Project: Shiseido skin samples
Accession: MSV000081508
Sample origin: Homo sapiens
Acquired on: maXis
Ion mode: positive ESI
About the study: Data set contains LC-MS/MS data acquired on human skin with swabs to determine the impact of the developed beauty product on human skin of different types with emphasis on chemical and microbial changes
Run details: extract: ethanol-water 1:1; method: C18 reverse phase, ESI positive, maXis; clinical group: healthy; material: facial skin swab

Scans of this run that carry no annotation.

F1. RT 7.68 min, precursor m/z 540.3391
133.089 (99), 133.117 (53), 145.101 (80), 227.204 (57), 239.156 (66), 281.245 (52), 291.077 (71), 313.309 (53), 323.295 (84), 393.312 (63), 419.226 (73), 436.738 (88), 437.222 (64), 471.300 (100), 500.978 (56), 514.990 (67), 537.873 (70), 538.413 (78)

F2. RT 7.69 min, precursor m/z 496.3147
89.057 (18), 99.109 (27), 144.074 (47), 199.094 (45), 215.122 (21), 222.184 (25), 225.252 (34), 312.903 (27), 317.098 (29), 326.907 (29), 373.212 (100), 373.722 (22), 382.182 (19), 404.827 (23), 482.265 (18), 493.820 (35), 493.846 (44), 494.773 (21)

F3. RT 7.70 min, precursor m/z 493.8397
89.055 (54), 232.126 (39), 243.149 (100), 294.220 (25), 302.965 (10), 325.085 (31), 357.225 (28), 362.723 (16), 373.209 (37), 406.798 (30), 421.307 (36), 467.859 (15), 469.275 (39)

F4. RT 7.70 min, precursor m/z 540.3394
127.149 (66), 189.128 (59), 292.205 (50), 293.095 (51), 300.266 (92), 313.297 (57), 337.111 (52), 371.698 (70), 413.280 (65), 419.110 (80), 493.182 (49), 505.148 (51), 525.315 (81), 525.368 (50), 534.865 (73), 537.847 (70), 538.329 (57), 538.385 (100)

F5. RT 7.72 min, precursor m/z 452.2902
107.086 (72), 151.107 (51), 184.884 (60), 218.201 (59), 240.151 (68), 243.152 (60), 321.205 (69), 329.175 (61), 375.191 (83), 395.331 (56), 405.373 (60), 407.070 (58), 437.349 (51), 439.365 (78), 449.304 (81), 449.350 (100), 449.792 (88), 450.328 (55)

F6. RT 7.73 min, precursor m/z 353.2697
131.085 (100), 313.299 (64), 325.191 (26), 331.306 (64), 336.326 (74), 349.313 (82), 351.244 (45), 351.293 (86)

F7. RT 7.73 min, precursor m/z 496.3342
133.083 (10), 137.130 (12), 155.184 (16), 223.090 (9), 223.132 (9), 259.119 (11), 283.261 (10), 339.870 (11), 373.713 (10), 377.211 (8), 378.223 (8), 387.243 (10), 421.283 (7), 441.818 (11), 449.221 (13), 483.357 (10), 494.352 (8), 496.331 (100)

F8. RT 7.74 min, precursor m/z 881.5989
87.044 (75), 95.047 (97), 164.927 (64), 196.122 (64), 222.093 (64), 453.350 (66), 478.313 (66), 523.360 (97), 552.442 (77), 599.115 (59), 603.466 (95), 669.434 (79), 842.190 (65), 861.141 (61), 877.621 (57), 877.679 (59), 879.010 (58), 879.615 (100)

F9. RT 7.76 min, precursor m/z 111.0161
90.522 (82), 99.514 (100)

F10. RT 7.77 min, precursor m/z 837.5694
124.122 (93), 133.083 (82), 203.873 (50), 207.176 (69), 299.917 (61), 393.295 (69), 397.258 (57), 406.270 (60), 463.295 (100), 485.122 (44), 492.748 (61), 563.953 (50), 692.682 (86), 833.625 (81), 834.557 (46), 835.516 (45), 835.583 (71), 836.027 (60)

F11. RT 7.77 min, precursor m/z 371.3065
81.069 (51), 99.043 (57), 99.079 (38), 113.097 (27), 117.093 (100), 193.185 (29), 237.226 (75), 255.233 (31), 295.262 (98), 296.243 (46), 296.273 (29), 309.282 (33), 351.184 (37), 355.166 (8)

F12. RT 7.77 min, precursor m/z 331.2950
93.034 (66), 131.078 (52), 135.969 (56), 145.100 (81), 147.081 (80), 178.919 (36), 295.292 (49), 296.860 (21), 311.878 (25), 312.875 (41), 314.303 (32), 329.222 (100)

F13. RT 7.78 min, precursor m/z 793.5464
115.074 (40), 120.090 (35), 170.073 (42), 312.181 (28), 351.135 (32), 406.743 (26), 541.277 (31), 625.354 (36), 672.646 (46), 698.719 (26), 708.447 (33), 720.729 (37), 747.925 (27), 774.308 (26), 789.609 (45), 790.527 (38), 790.604 (44), 791.550 (100)

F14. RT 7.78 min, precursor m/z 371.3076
113.135 (29), 117.090 (24), 133.100 (27), 135.107 (30), 193.195 (15), 224.934 (16), 237.203 (20), 241.175 (16), 256.915 (18), 269.271 (4), 291.125 (5), 295.262 (100), 296.269 (29), 331.183 (24), 350.194 (18), 353.437 (7), 369.153 (33), 369.296 (53)

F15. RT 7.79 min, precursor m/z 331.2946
225.211 (32), 253.234 (18), 264.173 (5), 311.277 (24), 313.287 (42), 329.193 (29), 331.299 (100)

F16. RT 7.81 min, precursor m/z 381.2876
121.103 (100), 178.961 (84), 215.887 (84), 235.890 (42), 237.162 (47), 237.232 (22), 251.030 (88), 305.855 (73), 309.209 (73), 318.833 (94), 327.226 (67), 360.776 (94), 378.460 (18)

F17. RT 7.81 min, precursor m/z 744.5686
177.108 (33), 189.111 (16), 191.087 (15), 213.101 (23), 292.272 (17), 311.302 (13), 329.149 (13), 415.194 (19), 473.204 (15), 519.746 (22), 596.239 (18), 608.159 (15), 608.868 (17), 626.171 (20), 710.605 (17), 727.545 (31), 742.547 (14), 744.579 (100)

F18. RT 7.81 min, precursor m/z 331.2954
113.028 (53), 129.077 (70), 132.084 (68), 192.078 (64), 285.813 (58), 295.288 (12), 312.874 (25), 313.297 (34), 314.292 (100), 329.195 (45)

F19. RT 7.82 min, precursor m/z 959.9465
231.156 (65), 250.184 (41), 275.235 (44), 317.274 (48), 335.217 (40), 369.247 (38), 372.283 (34), 647.448 (39), 747.920 (29), 761.004 (28), 763.546 (34), 794.560 (27), 803.297 (37), 841.024 (30), 851.613 (55), 885.638 (42), 957.513 (31), 957.995 (100)

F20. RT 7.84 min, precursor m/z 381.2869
127.118 (47), 149.133 (59), 244.911 (83), 319.683 (15), 328.306 (73), 336.294 (43), 339.225 (100), 365.279 (38), 367.096 (48)

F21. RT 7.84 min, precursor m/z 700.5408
140.065 (25), 149.060 (20), 153.085 (17), 330.908 (19), 356.017 (21), 365.138 (17), 408.978 (20), 459.266 (19), 498.389 (27), 524.806 (29), 630.226 (27), 645.003 (15), 654.483 (15), 683.533 (39), 697.510 (26), 698.281 (28), 698.506 (17), 700.550 (100)

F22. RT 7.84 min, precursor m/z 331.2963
77.005 (33), 117.068 (8), 131.086 (27), 175.007 (38), 184.012 (8), 215.124 (21), 302.828 (45), 304.263 (15), 313.270 (37), 329.194 (100)

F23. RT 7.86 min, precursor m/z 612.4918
95.089 (15), 110.095 (16), 133.085 (32), 177.107 (30), 197.114 (16), 210.914 (12), 216.095 (15), 221.137 (12), 295.142 (13), 337.307 (12), 354.211 (15), 371.227 (42), 518.744 (13), 577.475 (13), 595.480 (100), 595.558 (15), 596.479 (42), 610.589 (14)

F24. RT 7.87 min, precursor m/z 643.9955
105.066 (59), 171.007 (39), 234.050 (51), 239.149 (35), 260.889 (38), 391.313 (100), 392.318 (40), 394.306 (35), 413.331 (37), 433.766 (52), 444.761 (38), 452.360 (52), 503.362 (57), 510.823 (36), 548.310 (39), 549.139 (46), 604.314 (41), 610.119 (45)

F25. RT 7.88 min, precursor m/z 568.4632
133.089 (30), 135.094 (16), 160.105 (20), 221.147 (19), 239.143 (34), 265.162 (20), 286.288 (16), 327.198 (30), 328.204 (21), 332.814 (18), 335.910 (16), 393.295 (16), 402.701 (22), 487.966 (16), 527.999 (16), 539.496 (23), 551.452 (100), 552.450 (42)

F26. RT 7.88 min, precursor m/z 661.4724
157.082 (82), 187.144 (47), 227.223 (58), 256.048 (47), 281.148 (51), 347.133 (65), 358.847 (50), 373.996 (51), 381.292 (65), 381.350 (48), 389.242 (72), 393.303 (75), 417.297 (46), 533.309 (54), 580.192 (61), 601.430 (72), 658.474 (90), 659.482 (100)

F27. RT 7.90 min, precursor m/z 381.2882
316.814 (48), 327.928 (84), 359.276 (100), 362.827 (58), 379.201 (29), 379.287 (58)

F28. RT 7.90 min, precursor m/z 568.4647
177.113 (57), 225.259 (31), 263.020 (24), 278.029 (19), 283.181 (20), 283.298 (26), 299.967 (31), 309.326 (48), 327.190 (24), 395.319 (16), 526.879 (23), 532.805 (34), 551.387 (9), 551.444 (53), 552.475 (19), 553.455 (28), 565.580 (14), 568.472 (100)

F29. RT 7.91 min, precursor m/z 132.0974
86.097 (100), 100.009 (67), 110.012 (58), 115.965 (35), 132.099 (31)

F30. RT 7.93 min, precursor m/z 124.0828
116.974 (13), 124.085 (100)

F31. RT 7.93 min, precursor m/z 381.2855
183.046 (89), 276.827 (100), 326.251 (58), 351.896 (41), 356.817 (48), 356.851 (77)

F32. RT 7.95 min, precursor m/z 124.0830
107.060 (8), 124.086 (100)

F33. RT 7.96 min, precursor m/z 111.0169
91.004 (100), 108.936 (29)

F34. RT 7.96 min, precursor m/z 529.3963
136.074 (15), 189.061 (11), 191.093 (13), 204.182 (10), 214.114 (17), 222.902 (15), 278.192 (3), 339.259 (14), 404.974 (9), 468.729 (10), 511.807 (13), 526.846 (3), 527.362 (17), 527.399 (10), 529.401 (100)

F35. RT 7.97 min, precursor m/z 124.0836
123.094 (5), 124.035 (13), 124.086 (100)

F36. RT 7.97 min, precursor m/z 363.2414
178.099 (30), 226.957 (57), 251.123 (100), 269.133 (51), 326.809 (25), 342.053 (21), 354.215 (10)

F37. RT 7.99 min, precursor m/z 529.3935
163.060 (11), 187.150 (29), 189.160 (50), 191.181 (52), 193.082 (47), 224.059 (60), 245.132 (32), 365.245 (35), 370.732 (31), 417.348 (34), 497.562 (11), 499.350 (28), 526.484 (7), 526.822 (52), 527.388 (100), 527.712 (40)

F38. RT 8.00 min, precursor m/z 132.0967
86.095 (62), 99.051 (10), 100.958 (28), 112.017 (20), 115.960 (13), 117.958 (22), 121.022 (20), 132.101 (100)

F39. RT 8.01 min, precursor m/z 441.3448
162.911 (30), 204.060 (19), 272.848 (28), 393.793 (13), 397.740 (29), 423.317 (18), 424.144 (11), 439.307 (28), 441.349 (100)

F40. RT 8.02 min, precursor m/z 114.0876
102.518 (100)

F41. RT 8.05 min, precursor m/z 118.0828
118.085 (100)

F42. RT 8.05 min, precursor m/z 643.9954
132.008 (74), 153.118 (56), 167.078 (67), 226.220 (72), 227.197 (72), 281.175 (100), 375.250 (53), 391.325 (95), 424.328 (71), 428.681 (56), 475.765 (89), 502.271 (58), 504.661 (58), 517.338 (73), 565.725 (56), 608.650 (91), 641.465 (85), 641.984 (87)

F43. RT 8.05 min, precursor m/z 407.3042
168.097 (100), 240.883 (100)

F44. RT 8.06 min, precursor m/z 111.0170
93.958 (100), 98.971 (59), 99.970 (23), 101.009 (88), 109.013 (72)

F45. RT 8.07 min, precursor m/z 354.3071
103.077 (68), 121.067 (61), 170.099 (98), 175.153 (57), 187.149 (100), 226.937 (97), 244.893 (68), 252.227 (66), 254.877 (49), 278.906 (64), 329.888 (68), 331.298 (98), 331.344 (22), 336.786 (44), 348.907 (100), 349.308 (74), 349.406 (89)

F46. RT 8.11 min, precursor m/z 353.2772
115.958 (44), 125.130 (43), 170.093 (31), 184.998 (42), 216.919 (23), 313.295 (44), 330.022 (19), 331.307 (26), 351.259 (24), 351.284 (100)

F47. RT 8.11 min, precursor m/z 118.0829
87.040 (4), 118.085 (100)

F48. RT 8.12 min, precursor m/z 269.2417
97.068 (45), 121.103 (41), 135.117 (54), 210.148 (49), 219.074 (34), 219.207 (33), 219.899 (18), 237.218 (100)

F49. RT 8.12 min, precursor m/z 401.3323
187.143 (41), 206.988 (42), 225.167 (50), 229.926 (35), 253.184 (48), 270.238 (68), 272.093 (100), 301.142 (94), 365.320 (25), 368.766 (60), 379.259 (58), 379.771 (44), 385.115 (49), 385.333 (46), 399.243 (92)

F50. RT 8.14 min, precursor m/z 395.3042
189.134 (100), 219.924 (70), 283.173 (78), 353.332 (71), 377.181 (97), 393.300 (99)

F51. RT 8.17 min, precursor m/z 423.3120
111.970 (70), 160.073 (52), 174.989 (62), 183.062 (44), 184.887 (80), 225.117 (56), 231.028 (73), 235.096 (59), 243.061 (53), 255.218 (65), 308.905 (61), 376.891 (45), 377.216 (63), 395.233 (84), 395.290 (100), 400.229 (53), 406.400 (56), 420.843 (58)

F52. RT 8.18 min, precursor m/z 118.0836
99.509 (10), 118.084 (100)

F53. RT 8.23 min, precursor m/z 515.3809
90.979 (5), 102.061 (5), 127.112 (6), 128.116 (4), 227.163 (8), 370.326 (2), 371.277 (100), 372.280 (28), 373.296 (7), 468.834 (2), 497.377 (15), 498.382 (4), 499.374 (4), 512.404 (2), 512.501 (4), 513.310 (3), 513.376 (3), 513.400 (3)

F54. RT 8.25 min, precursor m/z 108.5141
92.947 (58), 98.509 (100)

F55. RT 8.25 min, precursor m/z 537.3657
90.973 (69), 115.945 (58), 176.039 (92), 179.129 (49), 185.123 (90), 197.118 (56), 219.121 (63), 281.294 (43), 282.273 (100), 283.186 (37), 284.285 (50), 299.308 (54), 310.310 (58), 364.855 (56), 420.912 (53), 533.363 (61), 534.392 (61), 534.461 (47)

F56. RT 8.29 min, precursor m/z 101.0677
90.525 (35), 101.070 (100)

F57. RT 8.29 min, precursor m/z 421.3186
218.936 (10), 227.012 (10), 241.985 (2), 267.919 (9), 280.847 (10), 284.805 (6), 352.806 (12), 365.166 (7), 403.019 (4), 419.347 (11), 421.324 (100)

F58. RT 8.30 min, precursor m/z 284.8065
90.975 (68), 109.099 (82), 193.870 (24), 216.929 (75), 227.195 (59), 230.866 (69), 233.901 (100), 240.916 (32), 262.894 (63), 266.221 (89), 279.905 (65)

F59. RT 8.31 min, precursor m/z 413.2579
138.050 (59), 171.003 (68), 172.006 (100), 236.215 (24), 236.247 (15), 237.201 (15), 261.908 (31), 369.260 (59), 397.790 (72), 408.378 (19)

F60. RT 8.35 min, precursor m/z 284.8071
168.975 (29), 172.169 (29), 194.977 (21), 196.977 (100), 205.005 (25), 214.981 (64), 219.989 (27), 221.979 (55), 237.900 (35), 238.001 (76), 249.037 (31), 251.228 (40), 251.921 (24), 259.001 (29), 259.902 (29), 262.923 (32), 279.909 (22), 283.194 (39)
